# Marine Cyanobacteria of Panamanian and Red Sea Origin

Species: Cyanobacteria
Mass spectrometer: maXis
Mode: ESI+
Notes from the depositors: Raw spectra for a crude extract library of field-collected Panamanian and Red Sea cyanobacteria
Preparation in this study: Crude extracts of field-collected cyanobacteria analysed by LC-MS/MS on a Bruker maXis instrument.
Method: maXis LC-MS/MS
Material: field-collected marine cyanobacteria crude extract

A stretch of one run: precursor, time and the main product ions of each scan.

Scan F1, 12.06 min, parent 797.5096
{"mzs": [184.0739, 236.1464, 500.4060, 502.4148, 519.2897, 520.2991, 763.6209, 793.5267, 795.6020, 797.5187],
 "intensities": [1189, 965, 1286, 1160, 1540, 897, 984, 877, 1871, 9999]}

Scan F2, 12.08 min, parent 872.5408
{"mzs": [326.1729, 344.1837, 345.1862, 372.1865, 390.1893, 813.5461, 869.5886, 869.6673, 870.5665, 872.5470],
 "intensities": [1000, 1258, 1232, 1009, 1678, 982, 1053, 1312, 1142, 9999]}

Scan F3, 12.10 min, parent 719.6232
{"mzs": [236.1480, 282.2812, 378.3017, 379.3044, 437.3715, 536.5026, 537.5081, 554.5134, 555.5170, 719.6321],
 "intensities": [1844, 2717, 6108, 2140, 2020, 4411, 2990, 6035, 4794, 9999]}

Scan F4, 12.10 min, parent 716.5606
{"mzs": [272.2556, 282.2800, 378.3008, 380.3151, 437.3752, 536.5010, 537.5071, 554.5135, 555.5192, 556.5256],
 "intensities": [1359, 1831, 3081, 1144, 1106, 4387, 1087, 9999, 3869, 1492]}

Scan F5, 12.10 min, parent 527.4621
{"mzs": [135.1165, 219.2111, 220.2193, 237.2206, 255.2332, 256.2347, 282.2756, 491.4448, 509.4579, 510.4607],
 "intensities": [2052, 1520, 1520, 6235, 2910, 1741, 2531, 4702, 9999, 3960]}

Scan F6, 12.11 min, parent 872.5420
{"mzs": [308.1624, 326.1738, 344.1865, 372.1838, 373.1860, 390.1901, 752.5113, 812.5292, 868.6591, 872.5502],
 "intensities": [1236, 1920, 1025, 1798, 1090, 1326, 1066, 1310, 1041, 9999]}

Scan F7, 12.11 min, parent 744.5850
{"mzs": [236.1491, 456.3675, 474.3806, 484.3657, 698.5566, 699.5565, 712.5719, 713.5768, 742.5692, 744.5775],
 "intensities": [3559, 1968, 4179, 1407, 2563, 1759, 9999, 5234, 1616, 6122]}

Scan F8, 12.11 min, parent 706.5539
{"mzs": [236.1489, 237.1466, 366.2981, 428.3293, 444.3285, 470.3499, 473.3752, 474.3833, 704.5438, 706.5626],
 "intensities": [2624, 843, 890, 922, 1316, 1568, 898, 828, 3703, 9999]}

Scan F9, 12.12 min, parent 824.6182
{"mzs": [236.1526, 456.3684, 474.3792, 475.3822, 502.4107, 540.3511, 778.5846, 779.5848, 780.5885, 824.6254],
 "intensities": [984, 670, 3278, 1209, 711, 1092, 4843, 1857, 760, 9999]}

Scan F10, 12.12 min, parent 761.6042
{"mzs": [236.1477, 237.1532, 474.3780, 497.3645, 498.3744, 499.3828, 757.5812, 758.5897, 759.5916, 761.6098],
 "intensities": [1892, 1602, 754, 1469, 1069, 987, 5316, 9999, 5300, 7181]}

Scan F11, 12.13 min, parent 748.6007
{"mzs": [236.1505, 474.3824, 475.3855, 476.3804, 698.5515, 712.5723, 713.5720, 745.5808, 746.5931, 748.6070],
 "intensities": [1891, 2656, 923, 824, 854, 3147, 3855, 938, 6723, 9999]}

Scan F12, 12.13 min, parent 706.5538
{"mzs": [236.1501, 366.3071, 444.3319, 446.3467, 470.3467, 472.3629, 474.3743, 496.3608, 704.5413, 706.5614],
 "intensities": [3408, 967, 815, 2032, 1158, 1691, 994, 1070, 1706, 9999]}
